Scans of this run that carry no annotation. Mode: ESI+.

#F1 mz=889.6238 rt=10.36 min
| m/z | rel. int. |
|---|---|
| 184.071 | 57 |
| 283.018 | 48 |
| 305.979 | 81 |
| 341.304 | 139 |
| 627.534 | 324 |
| 628.535 | 161 |
| 629.539 | 38 |
| 886.631 | 39 |
| 887.619 | 50 |
| 889.623 | 999 |

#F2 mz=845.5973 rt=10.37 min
| m/z | rel. int. |
|---|---|
| 184.072 | 7 |
| 227.200 | 18 |
| 228.203 | 11 |
| 845.597 | 999 |

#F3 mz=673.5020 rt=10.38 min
| m/z | rel. int. |
|---|---|
| 184.072 | 173 |
| 185.074 | 9 |
| 335.218 | 89 |
| 336.224 | 17 |
| 339.290 | 20 |
| 375.251 | 16 |
| 391.244 | 22 |
| 392.251 | 8 |
| 671.481 | 24 |
| 673.502 | 999 |

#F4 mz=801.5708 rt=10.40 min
| m/z | rel. int. |
|---|---|
| 184.072 | 18 |
| 227.200 | 11 |
| 228.203 | 7 |
| 801.571 | 999 |

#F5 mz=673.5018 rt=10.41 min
| m/z | rel. int. |
|---|---|
| 184.073 | 207 |
| 321.242 | 17 |
| 335.218 | 117 |
| 336.223 | 14 |
| 339.287 | 9 |
| 375.247 | 25 |
| 376.253 | 9 |
| 391.242 | 24 |
| 671.486 | 28 |
| 673.502 | 999 |

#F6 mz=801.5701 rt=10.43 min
| m/z | rel. int. |
|---|---|
| 184.072 | 125 |
| 185.075 | 9 |
| 227.199 | 13 |
| 228.203 | 10 |
| 326.284 | 8 |
| 615.495 | 5 |
| 782.567 | 5 |
| 798.561 | 6 |
| 799.559 | 8 |
| 801.571 | 999 |

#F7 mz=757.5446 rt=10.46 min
| m/z | rel. int. |
|---|---|
| 184.072 | 8 |
| 227.199 | 7 |
| 757.545 | 999 |

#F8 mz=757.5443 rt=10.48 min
| m/z | rel. int. |
|---|---|
| 164.006 | 8 |
| 184.072 | 175 |
| 185.075 | 7 |
| 227.199 | 9 |
| 228.204 | 7 |
| 597.488 | 6 |
| 619.472 | 17 |
| 621.485 | 5 |
| 717.447 | 6 |
| 757.544 | 999 |

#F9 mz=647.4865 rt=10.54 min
| m/z | rel. int. |
|---|---|
| 227.200 | 141 |
| 228.203 | 24 |
| 313.271 | 12 |
| 335.218 | 128 |
| 336.221 | 26 |
| 391.245 | 34 |
| 392.249 | 13 |
| 645.471 | 17 |
| 647.488 | 999 |

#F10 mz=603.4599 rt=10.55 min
| m/z | rel. int. |
|---|---|
| 161.131 | 48 |
| 265.180 | 109 |
| 277.217 | 78 |
| 293.215 | 50 |
| 305.208 | 47 |
| 321.239 | 128 |
| 351.246 | 49 |
| 600.434 | 47 |
| 601.528 | 323 |
| 603.462 | 999 |

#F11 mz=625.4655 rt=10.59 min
| m/z | rel. int. |
|---|---|
| 477.988 | 22 |
| 540.005 | 42 |
| 558.016 | 17 |
| 622.029 | 398 |
| 623.032 | 90 |
| 625.465 | 999 |

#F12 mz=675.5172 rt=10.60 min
| m/z | rel. int. |
|---|---|
| 184.072 | 135 |
| 321.240 | 72 |
| 322.242 | 20 |
| 335.219 | 48 |
| 377.266 | 53 |
| 378.265 | 13 |
| 672.495 | 25 |
| 673.505 | 347 |
| 675.517 | 999 |

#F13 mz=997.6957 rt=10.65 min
| m/z | rel. int. |
|---|---|
| 335.217 | 8 |
| 349.197 | 25 |
| 671.485 | 19 |
| 685.465 | 18 |
| 686.469 | 9 |
| 699.445 | 17 |
| 700.453 | 11 |
| 994.671 | 10 |
| 995.679 | 23 |
| 997.696 | 999 |

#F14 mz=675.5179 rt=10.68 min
| m/z | rel. int. |
|---|---|
| 184.072 | 12 |
| 321.240 | 14 |
| 377.264 | 13 |
| 673.506 | 44 |
| 675.518 | 999 |

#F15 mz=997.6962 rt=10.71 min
| m/z | rel. int. |
|---|---|
| 335.218 | 14 |
| 349.199 | 21 |
| 671.488 | 16 |
| 685.465 | 21 |
| 699.446 | 22 |
| 700.449 | 11 |
| 993.659 | 11 |
| 994.664 | 11 |
| 995.671 | 11 |
| 997.697 | 999 |

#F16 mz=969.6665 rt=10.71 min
| m/z | rel. int. |
|---|---|
| 349.197 | 40 |
| 350.201 | 6 |
| 643.455 | 27 |
| 644.455 | 11 |
| 713.424 | 18 |
| 714.432 | 8 |
| 969.664 | 999 |

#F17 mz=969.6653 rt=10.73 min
| m/z | rel. int. |
|---|---|
| 349.198 | 41 |
| 350.200 | 6 |
| 643.455 | 30 |
| 644.455 | 12 |
| 713.425 | 16 |
| 969.665 | 999 |

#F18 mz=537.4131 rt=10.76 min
| m/z | rel. int. |
|---|---|
| 256.263 | 60 |
| 281.291 | 35 |
| 282.277 | 266 |
| 283.285 | 73 |
| 299.307 | 53 |
| 494.405 | 44 |
| 534.508 | 33 |
| 537.413 | 999 |

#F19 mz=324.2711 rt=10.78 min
| m/z | rel. int. |
|---|---|
| 112.020 | 46 |
| 114.036 | 51 |
| 116.053 | 47 |
| 125.041 | 44 |
| 128.050 | 40 |
| 280.302 | 59 |
| 290.282 | 65 |
| 294.315 | 52 |
| 322.310 | 999 |
| 324.270 | 695 |

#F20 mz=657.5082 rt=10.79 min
| m/z | rel. int. |
|---|---|
| 319.223 | 80 |
| 339.287 | 23 |
| 375.252 | 54 |
| 376.258 | 25 |
| 654.477 | 36 |
| 654.548 | 32 |
| 655.490 | 521 |
| 657.507 | 999 |

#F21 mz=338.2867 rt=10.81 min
| m/z | rel. int. |
|---|---|
| 85.089 | 8 |
| 126.036 | 10 |
| 141.059 | 43 |
| 142.062 | 9 |
| 154.067 | 28 |
| 240.266 | 36 |
| 306.316 | 20 |
| 323.275 | 12 |
| 336.326 | 50 |
| 338.287 | 999 |

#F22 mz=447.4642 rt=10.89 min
| m/z | rel. int. |
|---|---|
| 375.370 | 52 |
| 377.387 | 389 |
| 378.391 | 100 |
| 405.419 | 129 |
| 406.425 | 39 |
| 421.378 | 22 |
| 445.368 | 30 |
| 445.410 | 19 |
| 445.452 | 101 |
| 447.466 | 999 |

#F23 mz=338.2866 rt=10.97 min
| m/z | rel. int. |
|---|---|
| 97.101 | 38 |
| 110.059 | 72 |
| 126.036 | 172 |
| 127.043 | 44 |
| 128.052 | 167 |
| 141.060 | 76 |
| 278.286 | 80 |
| 308.328 | 131 |
| 336.325 | 653 |
| 338.286 | 999 |

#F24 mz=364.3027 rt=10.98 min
| m/z | rel. int. |
|---|---|
| 95.084 | 38 |
| 110.059 | 45 |
| 126.036 | 77 |
| 127.043 | 108 |
| 128.052 | 48 |
| 141.053 | 39 |
| 330.314 | 37 |
| 334.341 | 67 |
| 362.343 | 379 |
| 364.301 | 999 |

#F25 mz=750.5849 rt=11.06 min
| m/z | rel. int. |
|---|---|
| 184.074 | 16 |
| 750.586 | 999 |

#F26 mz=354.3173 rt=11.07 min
| m/z | rel. int. |
|---|---|
| 71.074 | 38 |
| 87.026 | 34 |
| 102.037 | 20 |
| 266.284 | 21 |
| 268.299 | 275 |
| 269.301 | 30 |
| 320.331 | 79 |
| 337.294 | 92 |
| 352.308 | 24 |
| 354.318 | 999 |

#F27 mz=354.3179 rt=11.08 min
| m/z | rel. int. |
|---|---|
| 71.074 | 51 |
| 87.026 | 76 |
| 102.036 | 30 |
| 113.041 | 40 |
| 268.300 | 318 |
| 269.302 | 55 |
| 320.331 | 102 |
| 337.292 | 111 |
| 352.302 | 51 |
| 354.318 | 999 |

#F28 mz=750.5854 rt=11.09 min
| m/z | rel. int. |
|---|---|
| 184.072 | 18 |
| 588.535 | 6 |
| 611.460 | 5 |
| 747.568 | 6 |
| 750.586 | 999 |

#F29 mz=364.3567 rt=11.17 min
| m/z | rel. int. |
|---|---|
| 126.127 | 63 |
| 128.106 | 59 |
| 280.298 | 133 |
| 322.306 | 54 |
| 364.359 | 999 |

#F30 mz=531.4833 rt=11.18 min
| m/z | rel. int. |
|---|---|
| 114.063 | 47 |
| 240.267 | 264 |
| 250.190 | 55 |
| 274.189 | 31 |
| 484.426 | 999 |
| 485.429 | 285 |
| 486.438 | 57 |
| 529.469 | 33 |
| 531.488 | 773 |

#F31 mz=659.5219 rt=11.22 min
| m/z | rel. int. |
|---|---|
| 319.224 | 33 |
| 321.239 | 196 |
| 322.243 | 41 |
| 339.288 | 30 |
| 361.271 | 53 |
| 362.275 | 17 |
| 375.251 | 25 |
| 656.568 | 12 |
| 657.508 | 245 |
| 659.523 | 999 |

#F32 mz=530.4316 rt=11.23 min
| m/z | rel. int. |
|---|---|
| 240.269 | 117 |
| 484.427 | 999 |
| 485.430 | 369 |
| 486.439 | 68 |
| 528.458 | 61 |
| 530.434 | 831 |

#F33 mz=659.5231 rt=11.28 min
| m/z | rel. int. |
|---|---|
| 319.230 | 10 |
| 321.239 | 201 |
| 322.242 | 32 |
| 339.292 | 33 |
| 361.272 | 49 |
| 362.271 | 13 |
| 377.262 | 16 |
| 656.565 | 15 |
| 657.514 | 156 |
| 659.523 | 999 |

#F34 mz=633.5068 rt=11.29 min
| m/z | rel. int. |
|---|---|
| 297.278 | 130 |
| 298.280 | 50 |
| 321.243 | 73 |
| 335.217 | 316 |
| 336.223 | 68 |
| 375.252 | 110 |
| 630.565 | 88 |
| 631.491 | 999 |
| 633.508 | 993 |

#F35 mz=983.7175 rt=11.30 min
| m/z | rel. int. |
|---|---|
| 335.220 | 33 |
| 671.483 | 47 |
| 672.484 | 28 |
| 685.465 | 25 |
| 981.700 | 37 |
| 983.719 | 999 |

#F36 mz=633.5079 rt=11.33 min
| m/z | rel. int. |
|---|---|
| 321.242 | 126 |
| 339.253 | 45 |
| 377.269 | 44 |
| 562.457 | 111 |
| 630.517 | 140 |
| 631.492 | 91 |
| 631.566 | 48 |
| 633.507 | 999 |

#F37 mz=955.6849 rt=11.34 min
| m/z | rel. int. |
|---|---|
| 326.065 | 22 |
| 349.197 | 29 |
| 643.468 | 22 |
| 699.442 | 26 |
| 953.665 | 16 |
| 955.685 | 999 |

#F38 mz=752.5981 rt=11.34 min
| m/z | rel. int. |
|---|---|
| 184.074 | 94 |
| 560.502 | 15 |
| 749.589 | 17 |
| 750.587 | 108 |
| 752.602 | 999 |

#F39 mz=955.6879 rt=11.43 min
| m/z | rel. int. |
|---|---|
| 335.215 | 21 |
| 349.199 | 28 |
| 629.473 | 21 |
| 630.479 | 12 |
| 643.459 | 26 |
| 699.443 | 29 |
| 951.674 | 15 |
| 952.666 | 17 |
| 953.666 | 11 |
| 955.684 | 999 |

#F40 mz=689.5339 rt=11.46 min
| m/z | rel. int. |
|---|---|
| 687.518 | 100 |
| 689.534 | 999 |

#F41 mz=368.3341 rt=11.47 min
| m/z | rel. int. |
|---|---|
| 84.081 | 73 |
| 85.087 | 76 |
| 101.042 | 49 |
| 116.053 | 36 |
| 268.299 | 251 |
| 269.300 | 48 |
| 334.342 | 32 |
| 366.319 | 330 |
| 366.361 | 41 |
| 368.334 | 999 |

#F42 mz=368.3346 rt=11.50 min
| m/z | rel. int. |
|---|---|
| 126.034 | 37 |
| 365.358 | 50 |
| 366.320 | 999 |

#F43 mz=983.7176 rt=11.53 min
| m/z | rel. int. |
|---|---|
| 657.496 | 38 |
| 685.469 | 55 |
| 981.704 | 235 |
| 983.719 | 999 |

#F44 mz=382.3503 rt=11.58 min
| m/z | rel. int. |
|---|---|
| 100.020 | 42 |
| 101.042 | 64 |
| 109.100 | 69 |
| 126.126 | 97 |
| 158.098 | 47 |
| 240.267 | 224 |
| 365.327 | 51 |
| 382.349 | 999 |

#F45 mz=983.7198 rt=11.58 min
| m/z | rel. int. |
|---|---|
| 349.203 | 42 |
| 657.504 | 16 |
| 685.465 | 41 |
| 981.707 | 85 |
| 983.719 | 999 |

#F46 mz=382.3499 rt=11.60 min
| m/z | rel. int. |
|---|---|
| 100.022 | 37 |
| 101.042 | 61 |
| 109.100 | 148 |
| 126.127 | 154 |
| 143.087 | 56 |
| 240.270 | 296 |
| 241.269 | 59 |
| 348.356 | 42 |
| 365.336 | 39 |
| 382.351 | 999 |

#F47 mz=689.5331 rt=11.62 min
| m/z | rel. int. |
|---|---|
| 687.512 | 30 |
| 689.535 | 999 |

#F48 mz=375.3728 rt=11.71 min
| m/z | rel. int. |
|---|---|
| 137.106 | 140 |
| 138.109 | 26 |
| 150.115 | 21 |
| 165.140 | 19 |
| 360.348 | 25 |
| 375.373 | 999 |

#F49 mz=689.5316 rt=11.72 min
| m/z | rel. int. |
|---|---|
| 686.130 | 29 |
| 686.445 | 214 |
| 686.531 | 20 |
| 686.606 | 37 |
| 686.786 | 34 |
| 687.128 | 23 |
| 687.450 | 45 |
| 687.540 | 30 |
| 687.616 | 23 |
| 689.532 | 999 |

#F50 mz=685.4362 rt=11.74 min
| m/z | rel. int. |
|---|---|
| 627.505 | 7 |
| 628.498 | 7 |
| 682.614 | 6 |
| 683.520 | 7 |
| 685.436 | 999 |

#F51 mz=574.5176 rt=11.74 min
| m/z | rel. int. |
|---|---|
| 573.534 | 247 |
| 574.519 | 999 |

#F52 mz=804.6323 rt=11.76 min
| m/z | rel. int. |
|---|---|
| 184.072 | 55 |
| 264.267 | 168 |
| 282.277 | 32 |
| 628.607 | 33 |
| 639.487 | 52 |
| 661.436 | 32 |
| 662.424 | 32 |
| 790.660 | 46 |
| 801.618 | 59 |
| 804.631 | 999 |

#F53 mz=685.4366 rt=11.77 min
| m/z | rel. int. |
|---|---|
| 685.436 | 999 |

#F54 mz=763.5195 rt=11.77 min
| m/z | rel. int. |
|---|---|
| 101.071 | 999 |
| 120.968 | 95 |
| 164.008 | 213 |
| 599.503 | 109 |
| 621.485 | 180 |
| 622.494 | 66 |
| 623.508 | 54 |
| 639.498 | 64 |
| 719.463 | 138 |
| 763.509 | 87 |

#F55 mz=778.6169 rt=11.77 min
| m/z | rel. int. |
|---|---|
| 184.072 | 63 |
| 264.265 | 39 |
| 639.494 | 111 |
| 640.500 | 28 |
| 641.509 | 23 |
| 775.589 | 18 |
| 778.616 | 999 |

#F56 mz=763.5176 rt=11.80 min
| m/z | rel. int. |
|---|---|
| 101.070 | 999 |
| 120.965 | 54 |
| 164.007 | 178 |
| 184.072 | 47 |
| 599.505 | 83 |
| 600.507 | 42 |
| 621.486 | 167 |
| 622.486 | 50 |
| 719.460 | 86 |
| 763.509 | 55 |

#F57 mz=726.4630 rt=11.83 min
| m/z | rel. int. |
|---|---|
| 685.436 | 999 |
| 686.439 | 480 |
| 687.441 | 107 |

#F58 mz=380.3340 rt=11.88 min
| m/z | rel. int. |
|---|---|
| 110.060 | 43 |
| 112.022 | 57 |
| 126.036 | 63 |
| 136.109 | 49 |
| 170.100 | 61 |
| 346.349 | 52 |
| 350.284 | 28 |
| 350.378 | 63 |
| 378.373 | 264 |
| 380.334 | 999 |

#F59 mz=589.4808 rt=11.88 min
| m/z | rel. int. |
|---|---|
| 269.247 | 86 |
| 270.252 | 28 |
| 306.277 | 44 |
| 310.311 | 109 |
| 321.239 | 113 |
| 322.239 | 53 |
| 361.265 | 44 |
| 586.533 | 42 |
| 587.547 | 202 |
| 589.481 | 999 |

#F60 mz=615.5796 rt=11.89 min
| m/z | rel. int. |
|---|---|
| 612.542 | 33 |
| 613.559 | 48 |
| 615.582 | 999 |

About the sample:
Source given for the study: food metagenome
Mass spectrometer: maXis
Sample: method: C18 reverse phase, positive ESI, maXis Impact HD; material: food; extract: ethanol-water
Title: GFOP - Food - Plate1-26;28
